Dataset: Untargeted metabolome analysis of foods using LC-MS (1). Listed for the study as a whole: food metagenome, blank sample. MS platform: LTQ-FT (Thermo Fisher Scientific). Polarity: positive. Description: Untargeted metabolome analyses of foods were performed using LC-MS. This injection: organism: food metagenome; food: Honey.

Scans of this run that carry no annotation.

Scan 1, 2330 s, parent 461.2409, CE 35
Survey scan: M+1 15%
STRONG: 273.099, 415.322.

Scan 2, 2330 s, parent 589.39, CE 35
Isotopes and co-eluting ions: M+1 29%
STRONG: 559.379, 565.190, 571.335, 577.274. WEAK: 529.130, 535.154, 543.276, 549.261, 553.651, 555.098, 561.354.

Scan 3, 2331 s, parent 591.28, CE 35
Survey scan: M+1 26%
STRONG: 403.171, 411.302, 429.398, 537.810, 555.235, 572.306, 573.409. WEAK: 231.119, 290.360, 330.089, 345.305, 396.218, 399.399, 409.758, 431.203, 437.319, 444.241, 457.960, 471.747, 516.416, 529.388, 534.503, 547.275, 554.417, 556.682, 562.602, 574.369, 578.785, 581.723.

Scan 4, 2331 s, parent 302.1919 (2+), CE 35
STRONG: 190.173, 199.115, 208.035, 208.709. WEAK: 284.063, 285.240, 293.259.

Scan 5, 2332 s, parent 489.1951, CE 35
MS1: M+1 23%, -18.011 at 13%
STRONG: 165.067, 183.001, 291.056, 309.244, 327.172, 345.061, 435.118, 443.118, 453.112, 471.140. WEAK: 201.005, 235.215, 245.057, 262.923, 273.099, 399.141.

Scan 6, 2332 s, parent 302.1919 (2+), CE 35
STRONG: 190.207, 199.027, 208.112. WEAK: 199.650, 284.153, 285.094, 293.058.

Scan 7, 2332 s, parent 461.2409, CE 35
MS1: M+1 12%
STRONG: 273.072, 415.301.

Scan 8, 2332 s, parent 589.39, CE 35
STRONG: 401.213, 559.524, 565.285, 571.208, 577.260. WEAK: 371.032, 517.215, 535.140, 539.491, 540.196, 543.625, 548.919, 555.452, 561.249, 561.934, 565.893, 572.208, 578.020, 579.026.

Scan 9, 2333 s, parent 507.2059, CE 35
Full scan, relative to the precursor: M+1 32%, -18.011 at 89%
STRONG: 424.324, 454.307, 472.135, 489.560, 490.221. WEAK: 310.275, 328.064, 345.887, 491.576.

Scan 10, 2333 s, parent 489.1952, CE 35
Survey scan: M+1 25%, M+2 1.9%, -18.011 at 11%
STRONG: 183.043, 291.072, 309.235, 327.028, 345.234, 435.407, 453.083, 471.122. WEAK: 147.059, 165.007, 201.030, 207.005, 231.113, 245.161, 262.951, 301.156, 327.697, 369.208, 391.358, 399.075, 417.263, 443.383.

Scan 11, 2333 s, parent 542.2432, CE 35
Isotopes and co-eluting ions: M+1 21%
STRONG: 490.995, 508.457, 509.141, 526.277, 534.933, 535.877. WEAK: 292.956, 346.949, 378.364, 381.192, 382.089, 410.186, 429.433, 444.540, 455.405, 490.370, 491.755, 511.511.

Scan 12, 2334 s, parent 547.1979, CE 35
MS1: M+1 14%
STRONG: 385.242, 457.246, 487.351, 529.242. WEAK: 359.276, 367.178, 386.335, 427.337, 439.395, 458.290, 488.345, 499.305, 511.180, 530.327.

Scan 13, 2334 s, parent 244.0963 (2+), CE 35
STRONG: 95.918, 103.002, 130.977, 148.905. WEAK: 105.044, 106.906, 226.020.

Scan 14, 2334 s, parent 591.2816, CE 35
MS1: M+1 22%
STRONG: 328.121, 403.095, 413.475, 420.011, 429.440, 430.388, 500.993, 571.339, 573.285, 574.144. WEAK: 231.080, 241.216, 326.055, 330.801, 336.132, 369.422, 393.450, 411.927, 526.328, 531.555, 554.887, 555.775, 564.402.

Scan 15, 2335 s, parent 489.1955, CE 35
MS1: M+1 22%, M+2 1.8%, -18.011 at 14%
STRONG: 164.953, 182.941, 200.869, 291.060, 309.196, 327.150, 345.031, 435.206, 443.238, 453.109, 471.210. WEAK: 185.086, 207.169, 245.107, 252.864, 273.056, 301.112, 423.173.

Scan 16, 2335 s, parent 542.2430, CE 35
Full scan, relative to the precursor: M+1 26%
STRONG: 380.986, 427.360, 490.101, 507.445, 508.225, 525.297. WEAK: 244.073, 315.294, 341.175, 355.348, 398.209, 416.423, 429.114, 453.504, 473.359, 499.530, 524.579.

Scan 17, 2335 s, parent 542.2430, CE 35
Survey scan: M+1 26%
STRONG: 338.064, 473.214, 491.256, 509.057, 526.397, 535.248. WEAK: 245.024, 347.207, 397.148, 425.116, 462.816, 471.792, 535.920.

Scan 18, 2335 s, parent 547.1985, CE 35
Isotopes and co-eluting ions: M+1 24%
STRONG: 385.235, 386.276, 427.265, 457.301, 487.269, 529.272, 530.304. WEAK: 367.118, 439.289, 458.283, 488.370, 499.243, 511.287.

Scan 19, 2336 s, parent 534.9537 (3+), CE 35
STRONG: 507.134, 517.059, 523.284. WEAK: 473.456, 485.558.

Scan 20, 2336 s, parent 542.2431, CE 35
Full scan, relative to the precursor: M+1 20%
STRONG: 296.060, 427.341, 490.045, 507.260, 508.052, 525.332. WEAK: 310.105, 314.072, 328.194, 347.421, 359.157, 363.201, 369.212, 397.372, 399.311, 409.253, 417.373, 428.103, 454.198, 468.817, 472.286, 487.732, 499.252, 506.125, 512.985, 520.196, 533.952.

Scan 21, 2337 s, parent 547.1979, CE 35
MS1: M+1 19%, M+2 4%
STRONG: 385.221, 427.346, 457.251, 487.307, 529.314. WEAK: 325.184, 367.307, 386.275, 439.285, 458.311, 488.431, 499.207, 511.317, 530.412.

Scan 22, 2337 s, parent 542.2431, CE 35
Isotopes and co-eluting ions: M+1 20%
STRONG: 491.087, 508.915, 526.279, 535.435. WEAK: 251.170, 314.285, 363.032, 364.295, 365.194, 381.324, 400.280, 401.443, 402.362, 411.221, 425.101, 428.376, 430.294, 443.231, 445.769, 453.133, 454.881, 455.908, 457.530, 463.305, 473.075, 479.410, 496.367, 497.527, 499.590, 527.367.

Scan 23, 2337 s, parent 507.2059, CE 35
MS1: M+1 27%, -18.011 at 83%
STRONG: 346.261, 424.353, 490.184. WEAK: 309.289, 327.964, 454.172, 464.330, 472.200.

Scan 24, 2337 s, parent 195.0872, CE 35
STRONG: 137.954.

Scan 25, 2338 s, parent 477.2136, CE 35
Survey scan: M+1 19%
STRONG: 431.204. WEAK: 289.082, 441.156, 458.953.

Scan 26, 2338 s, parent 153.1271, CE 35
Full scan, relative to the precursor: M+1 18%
STRONG: 92.935, 135.076. WEAK: 94.986, 106.992, 108.954.

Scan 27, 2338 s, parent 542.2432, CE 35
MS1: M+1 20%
STRONG: 427.030, 428.198, 490.310, 506.311, 507.962. WEAK: 315.127, 346.150, 354.346, 424.493, 472.344, 513.846, 524.271, 525.131, 525.863, 534.150.

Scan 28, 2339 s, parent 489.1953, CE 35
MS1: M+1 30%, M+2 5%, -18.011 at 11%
STRONG: 291.076, 292.178, 309.154, 310.182, 327.127, 328.145, 345.097, 346.316, 430.321, 436.220, 454.153, 472.142. WEAK: 165.110, 182.936, 202.021, 300.968, 361.181, 375.307, 400.262, 407.278, 418.250, 431.775, 444.539, 452.907, 470.883, 473.196, 481.411.

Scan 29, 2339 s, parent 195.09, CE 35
STRONG: 138.017.

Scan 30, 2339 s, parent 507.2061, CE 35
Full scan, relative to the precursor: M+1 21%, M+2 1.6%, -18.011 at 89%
STRONG: 489.085. WEAK: 302.228, 309.149, 327.071, 344.959, 363.015, 452.994, 471.438.

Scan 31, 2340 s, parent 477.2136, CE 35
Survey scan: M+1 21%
STRONG: 431.194. WEAK: 289.068, 413.169, 459.267.

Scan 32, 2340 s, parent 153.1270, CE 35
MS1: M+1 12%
STRONG: 93.005, 135.032. WEAK: 81.006, 94.979, 106.987, 109.054.

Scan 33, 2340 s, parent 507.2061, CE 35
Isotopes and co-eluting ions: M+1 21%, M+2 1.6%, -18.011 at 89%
STRONG: 424.323, 490.106. WEAK: 304.193, 310.242, 346.090, 436.423, 472.123, 480.392, 498.761.

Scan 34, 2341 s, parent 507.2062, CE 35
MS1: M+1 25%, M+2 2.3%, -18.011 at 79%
STRONG: 309.171, 327.204, 345.008, 489.245. WEAK: 262.955, 302.190, 303.274, 413.101, 452.890, 470.530, 471.329, 488.460, 497.903.

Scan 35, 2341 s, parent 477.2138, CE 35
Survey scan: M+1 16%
STRONG: 431.249. WEAK: 289.108, 413.238, 459.068, 468.244.

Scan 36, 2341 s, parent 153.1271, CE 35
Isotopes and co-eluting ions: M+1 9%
STRONG: 70.911, 92.955, 135.025. WEAK: 94.950, 106.976, 109.089.

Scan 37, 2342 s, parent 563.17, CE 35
STRONG: 374.949, 383.320, 433.227, 444.275, 479.496, 491.367, 526.464, 544.183, 545.316. WEAK: 470.363.

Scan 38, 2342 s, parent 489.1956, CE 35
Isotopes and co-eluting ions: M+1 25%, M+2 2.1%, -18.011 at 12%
STRONG: 293.111, 311.142, 329.079, 347.163, 455.104, 473.072. WEAK: 172.889, 181.099, 185.067, 200.947, 202.895, 288.148, 291.118, 300.820, 302.929, 309.190, 327.351, 330.202, 368.096, 370.221, 418.389, 425.241, 427.156, 437.226, 442.311.

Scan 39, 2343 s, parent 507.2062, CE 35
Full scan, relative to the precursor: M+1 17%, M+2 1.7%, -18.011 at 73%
STRONG: 488.537, 489.288. WEAK: 302.168, 303.186, 309.217, 327.127, 344.298, 345.209, 395.167, 453.293, 471.176.

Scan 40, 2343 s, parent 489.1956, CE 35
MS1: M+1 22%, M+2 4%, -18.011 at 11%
STRONG: 203.079, 311.178, 329.149, 347.144, 400.189, 455.179, 473.272, 481.814. WEAK: 184.149, 327.022, 393.239, 437.186, 447.345, 472.428, 482.586.
